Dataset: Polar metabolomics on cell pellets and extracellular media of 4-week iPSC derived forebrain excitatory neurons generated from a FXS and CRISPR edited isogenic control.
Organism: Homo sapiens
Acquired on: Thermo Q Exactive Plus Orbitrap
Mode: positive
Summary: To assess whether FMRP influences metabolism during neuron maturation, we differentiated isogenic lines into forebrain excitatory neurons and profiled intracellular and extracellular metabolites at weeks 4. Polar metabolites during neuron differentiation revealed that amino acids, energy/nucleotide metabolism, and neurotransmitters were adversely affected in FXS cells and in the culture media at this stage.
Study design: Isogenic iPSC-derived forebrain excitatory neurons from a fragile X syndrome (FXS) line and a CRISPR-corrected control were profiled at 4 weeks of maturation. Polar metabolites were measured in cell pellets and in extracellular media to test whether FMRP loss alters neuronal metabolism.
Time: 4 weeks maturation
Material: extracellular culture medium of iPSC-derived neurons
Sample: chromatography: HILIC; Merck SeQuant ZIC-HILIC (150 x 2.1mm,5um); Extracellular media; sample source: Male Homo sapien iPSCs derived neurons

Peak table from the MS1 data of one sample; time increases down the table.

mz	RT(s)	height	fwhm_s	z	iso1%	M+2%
323.145	626	2.8e5	16	-	-	-
345.127	626	8.6e4	15	-	-	-
242.999	626	7.5e4	55	-	-	-
453.343	626	6.0e4	171	-	-	-
195.138	626	5.6e4	17	-	-	-
290.269	626	4.5e4	55	-	-	-
226.180	626	4.4e4	16	-	-	-
154.061	626	4.3e4	15	-	-	-
150.128	626	4.2e4	15	-	-	-
250.051	627	7.0e4	49	-	-	-
94.046	627	5.7e4	126	-	-	-
180.138	627	4.9e4	25	-	-	-
117.091	627	4.3e4	23	-	-	-
192.138	627	3.8e4	26	-	-	-
278.910	629	3.6e4	9	-	-	-
154.990	629	3.6e4	17	-	-	-
241.180	629	3.2e4	16	-	-	-
236.899	630	4.1e4	12	-	-	-
126.078	630	3.9e4	17	-	-	-
174.998	632	6.5e4	9	-	-	-
185.129	632	4.1e4	33	-	-	-
151.035	632	4.0e4	13	-	-	-
247.140	632	3.9e4	12	-	-	-
149.096	632	3.5e4	13	-	-	-
300.969	633	1.1e5	10	-	-	-
204.147	634	1.1e5	13	-	-	-
156.948	634	9.5e4	7	-	-	-
217.007	634	8.6e4	7	-	-	-
158.129	634	6.7e4	15	-	-	-
183.113	634	4.5e4	42	-	-	-
134.967	636	5.9e4	7	-	-	-
106.052	636	5.3e4	13	-	-	-
208.170	636	5.2e4	90	-	-	-
111.044	636	4.6e4	96	-	-	-
142.098	636	4.5e4	16	-	-	-
209.154	636	4.5e4	26	-	-	-
284.879	636	4.3e4	6	-	-	-
105.070	636	4.2e4	39	-	-	-
232.170	636	3.9e4	32	-	-	-
180.894	637	9.6e4	9	-	-	-
262.898	637	9.2e4	6	-	-	-
193.108	637	4.3e4	20	-	-	-
215.158	637	4.3e4	57	-	-	-
150.027	637	4.2e4	10	-	-	-
284.206	637	3.9e4	41	-	-	-
187.144	637	3.8e4	13	-	-	-
164.921	639	3.6e5	9	-	-	-
284.197	639	2.9e5	32	1	12	-
224.979	639	9.2e4	7	-	-	-
278.988	639	8.1e4	16	-	-	-
313.176	639	5.3e4	46	-	-	-
286.958	639	5.1e4	28	-	-	-
251.096	639	4.7e4	14	-	-	-
174.149	639	4.4e4	22	-	-	-
182.081	639	3.9e4	16	-	-	-
354.026	639	3.8e4	6	-	-	-
178.108	639	3.4e4	12	-	-	-
142.939	640	6.4e5	23	-	-	-
224.111	640	2.4e5	28	-	-	-
278.862	640	1.3e5	20	-	-	-
212.085	640	7.9e4	23	-	-	-
379.896	640	7.1e4	10	-	-	-
257.006	640	6.9e4	15	-	-	-
613.159	642	1.5e5	12	1	33	-
192.102	642	3.9e4	9	-	-	-
398.232	642	3.8e4	10	-	-	-
309.040	643	1.6e5	17	-	-	-
158.913	643	1.2e5	25	-	-	-
428.989	643	9.6e4	16	-	-	-
218.975	643	8.7e4	17	-	-	-
301.938	643	6.4e4	17	-	-	-
216.123	643	4.1e4	9	-	-	-
421.887	643	3.9e4	12	-	-	-
264.883	643	3.7e4	7	-	-	-
293.098	643	3.2e4	10	-	-	-
120.081	645	4.6e5	179	1	10	-
212.104	645	8.0e4	30	-	-	-
168.102	645	6.5e4	139	-	-	-
181.988	645	5.2e4	12	-	-	-
367.971	645	4.5e4	6	-	-	-
96.056	645	4.4e4	28	-	-	-
201.160	645	4.4e4	33	-	-	-
232.118	645	4.3e4	25	-	-	-
150.066	645	3.9e4	7	-	-	-
424.945	645	3.8e4	9	-	-	-
168.069	645	3.6e4	38	-	-	-
160.181	645	2.9e4	10	-	-	-
164.128	646	1.5e5	16	-	-	-
214.099	646	9.9e4	22	-	-	-
133.028	646	8.8e4	9	-	-	-
252.977	646	8.7e4	12	-	-	-
248.022	646	8.4e4	9	-	-	-
212.106	646	8.2e4	19	-	-	-
465.926	646	7.0e4	9	-	-	-
176.962	646	6.9e4	12	-	-	-
220.916	646	6.5e4	17	-	-	-
391.958	646	5.5e4	9	-	-	-
281.920	646	4.3e4	16	-	-	-
228.123	646	4.1e4	25	-	-	-
243.992	646	3.9e4	10	-	-	-
